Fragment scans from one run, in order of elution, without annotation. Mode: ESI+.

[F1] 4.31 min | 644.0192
[74.935 8]
[185.130 8]
[208.968 9]
[226.944 7]
[268.990 7]
[288.003 9]
[295.019 8]
[323.020 15]
[338.208 8]
[340.957 9]
[367.006 9]
[384.921 7]
[417.208 8]
[422.026 9]
[431.914 9]
[485.002 7]
[571.023 8]
[594.024 7]
[610.518 7]
[640.587 7]
[640.999 10]
[644.016 100]

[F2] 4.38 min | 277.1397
[83.085 10]
[99.985 14]
[119.088 12]
[131.933 8]
[133.046 6]
[147.980 10]
[167.031 8]
[178.034 8]
[181.039 9]
[200.041 9]
[205.095 11]
[214.948 12]
[221.120 6]
[222.936 10]
[223.106 9]
[237.124 7]
[237.141 7]
[252.073 7]
[273.093 8]
[275.038 8]
[275.211 7]
[277.140 100]

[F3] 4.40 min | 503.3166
[117.015 10]
[121.083 9]
[125.096 7]
[141.004 8]
[162.100 12]
[177.132 7]
[189.091 7]
[205.123 9]
[215.027 12]
[223.093 8]
[234.181 11]
[238.991 7]
[241.008 8]
[258.136 11]
[274.078 10]
[282.114 10]
[325.208 8]
[336.189 7]
[414.806 10]
[475.983 8]
[492.715 10]
[503.318 100]

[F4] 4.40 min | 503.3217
[83.083 7]
[94.075 5]
[118.099 5]
[134.999 5]
[164.984 5]
[175.028 5]
[190.037 5]
[244.006 5]
[284.920 5]
[321.932 6]
[323.166 6]
[326.032 6]
[346.961 4]
[371.208 5]
[392.704 5]
[425.114 5]
[437.086 6]
[451.007 5]
[479.299 6]
[500.366 7]
[501.389 6]
[503.322 100]

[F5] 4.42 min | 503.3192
[101.097 3]
[117.090 9]
[140.071 4]
[211.981 4]
[238.999 3]
[239.152 3]
[284.017 4]
[326.963 4]
[343.120 4]
[388.240 5]
[408.694 4]
[426.295 3]
[428.016 4]
[439.043 4]
[439.163 4]
[445.181 4]
[449.176 4]
[471.226 4]
[483.687 4]
[500.986 4]
[501.382 4]
[503.320 100]

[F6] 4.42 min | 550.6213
[101.064 1]
[157.021 1]
[181.043 1]
[206.778 1]
[246.131 1]
[275.066 1]
[281.128 1]
[291.098 1]
[296.334 1]
[298.316 1]
[298.349 8]
[299.355 1]
[329.183 1]
[337.997 1]
[341.238 1]
[469.217 1]
[487.177 1]
[509.678 1]
[547.056 1]
[547.347 1]
[548.795 1]
[550.629 100]

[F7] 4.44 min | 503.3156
[101.062 5]
[116.069 4]
[118.091 5]
[133.100 4]
[171.105 4]
[178.017 4]
[185.108 4]
[222.898 5]
[227.083 5]
[249.948 6]
[264.054 6]
[266.171 5]
[276.156 5]
[345.938 5]
[351.033 5]
[375.165 5]
[383.042 4]
[399.004 5]
[435.728 4]
[490.036 5]
[501.272 5]
[503.321 100]

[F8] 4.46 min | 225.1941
[90.976 10]
[100.112 8]
[177.018 8]
[180.012 5]
[189.125 8]
[191.143 9]
[198.942 11]
[203.066 7]
[206.981 8]
[209.153 16]
[215.981 6]
[217.187 10]
[221.152 25]
[221.947 9]
[225.195 100]

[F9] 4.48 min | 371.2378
[86.095 5]
[111.045 4]
[153.128 4]
[211.165 4]
[223.129 4]
[240.260 7]
[247.067 4]
[247.933 7]
[255.175 5]
[255.984 7]
[268.261 5]
[276.981 4]
[285.004 6]
[328.740 5]
[335.178 4]
[339.747 5]
[340.080 4]
[348.011 6]
[348.744 4]
[349.007 8]
[358.008 10]
[371.239 100]

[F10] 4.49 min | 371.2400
[143.057 3]
[156.989 4]
[167.944 3]
[175.152 4]
[236.913 3]
[247.930 4]
[256.988 4]
[268.267 3]
[271.110 3]
[271.930 5]
[297.053 4]
[306.921 3]
[316.963 3]
[327.229 3]
[329.198 8]
[332.795 4]
[336.091 3]
[340.064 3]
[351.151 3]
[358.017 6]
[369.236 6]
[371.241 100]

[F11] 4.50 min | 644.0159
[125.096 10]
[162.967 8]
[181.204 8]
[233.160 9]
[247.069 11]
[247.176 10]
[247.962 8]
[261.013 8]
[264.969 11]
[280.963 13]
[342.083 9]
[359.234 11]
[398.719 8]
[428.919 10]
[449.538 10]
[461.139 10]
[467.144 11]
[526.741 9]
[579.218 9]
[602.526 9]
[617.255 12]
[644.016 100]

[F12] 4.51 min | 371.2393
[135.110 2]
[147.057 2]
[167.110 3]
[169.087 2]
[175.146 2]
[192.090 2]
[230.011 2]
[237.000 3]
[252.987 2]
[268.264 7]
[269.265 2]
[269.938 3]
[270.247 2]
[328.765 3]
[331.223 2]
[337.211 2]
[339.002 6]
[347.005 2]
[348.716 3]
[355.186 3]
[358.999 2]
[371.241 100]

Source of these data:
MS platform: impact
Run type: blank
Method: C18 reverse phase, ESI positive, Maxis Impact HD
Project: Malawi Legume Study
Tags: Stool, metabolomics
